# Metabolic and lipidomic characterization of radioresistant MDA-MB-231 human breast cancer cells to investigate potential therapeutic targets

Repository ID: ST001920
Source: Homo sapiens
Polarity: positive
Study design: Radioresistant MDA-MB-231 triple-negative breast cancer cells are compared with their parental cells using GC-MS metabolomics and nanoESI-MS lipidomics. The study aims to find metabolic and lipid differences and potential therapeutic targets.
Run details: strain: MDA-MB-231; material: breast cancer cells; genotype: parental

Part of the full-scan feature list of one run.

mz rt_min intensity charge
703.7 1.22 2.0e4 -
1052.9 1.22 2.0e4 -
718.8 1.22 1.8e4 -
607.2 1.22 1.8e4 -
680.4 1.22 1.8e4 -
679.1 1.22 1.7e4 -
614.4 1.22 1.7e4 -
1039.3 1.22 1.7e4 -
845.5 1.22 1.7e4 -
763.6 1.22 1.7e4 -
628.9 1.22 1.6e4 -
616.6 1.22 1.6e4 -
578.5 1.22 3.1e4 -
761.1 1.22 3.0e4 -
609.5 1.22 2.6e4 -
718.6 1.22 2.1e4 -
504.6 1.22 2.1e4 -
615.9 1.22 1.7e4 -
631.1 1.22 1.6e4 -
681.2 1.22 1.6e4 -
598.2 1.22 1.6e4 -
706.6 1.23 3.2e4 -
768.6 1.23 2.4e4 -
608.0 1.23 2.3e4 -
817.6 1.23 2.2e4 -
823.7 1.23 1.9e4 -
766.4 1.23 1.7e4 -
754.6 1.25 1.6e4 -
614.5 1.26 3.0e4 1
630.7 1.26 2.8e4 1
632.7 1.26 2.8e4 -
617.0 1.26 2.8e4 1
633.2 1.26 2.4e4 -
647.0 1.26 2.3e4 -
632.4 1.26 2.3e4 -
616.1 1.26 2.3e4 -
615.8 1.26 2.1e4 -
632.1 1.26 2.1e4 -
598.8 1.26 2.1e4 -
634.0 1.26 2.0e4 -
630.0 1.26 1.8e4 -
616.7 1.26 1.8e4 -
790.1 1.26 3.2e4 1
821.7 1.26 2.5e4 -
807.5 1.26 2.4e4 1
614.1 1.26 1.8e4 -
789.5 1.27 3.1e4 1
790.8 1.27 3.0e4 -
578.9 1.27 2.8e4 1
507.5 1.27 2.6e4 -
791.4 1.27 2.5e4 1
763.5 1.27 2.4e4 -
1013.5 1.27 2.2e4 -
792.3 1.27 2.2e4 1
823.4 1.27 2.2e4 1
822.6 1.27 2.1e4 1
764.2 1.27 2.0e4 -
563.7 1.27 2.0e4 1
641.2 1.27 1.9e4 -
577.8 1.27 1.9e4 -
617.2 1.27 1.9e4 -
592.5 1.27 1.8e4 -
687.1 1.27 1.8e4 1
562.6 1.27 1.8e4 -
797.6 1.27 1.8e4 1
815.3 1.27 1.7e4 -
649.4 1.27 1.7e4 -
796.2 1.27 1.7e4 -
648.9 1.27 1.7e4 -
614.8 1.27 1.6e4 -
718.3 1.27 1.6e4 -
644.6 1.27 1.6e4 -
703.3 1.27 1.6e4 -
804.4 1.28 3.5e4 1
804.8 1.28 3.2e4 -
763.2 1.28 2.4e4 -
790.3 1.28 2.3e4 1
807.7 1.28 2.3e4 1
595.8 1.28 1.9e4 -
645.0 1.28 1.9e4 -
625.9 1.28 1.9e4 -
792.9 1.28 1.6e4 1
563.1 1.28 3.4e4 1
594.4 1.28 3.4e4 -
613.0 1.28 3.2e4 -
800.4 1.28 3.2e4 -
608.6 1.28 3.2e4 -
585.0 1.28 3.1e4 1
609.9 1.28 3.1e4 -
1010.4 1.28 3.1e4 -
819.8 1.28 3.1e4 1
611.4 1.28 3.0e4 -
803.6 1.28 2.9e4 -
578.7 1.28 2.8e4 1
610.3 1.28 2.8e4 -
746.4 1.28 2.8e4 1
593.7 1.28 2.7e4 -
591.0 1.28 2.6e4 -
598.5 1.28 2.6e4 1
816.6 1.28 2.5e4 1
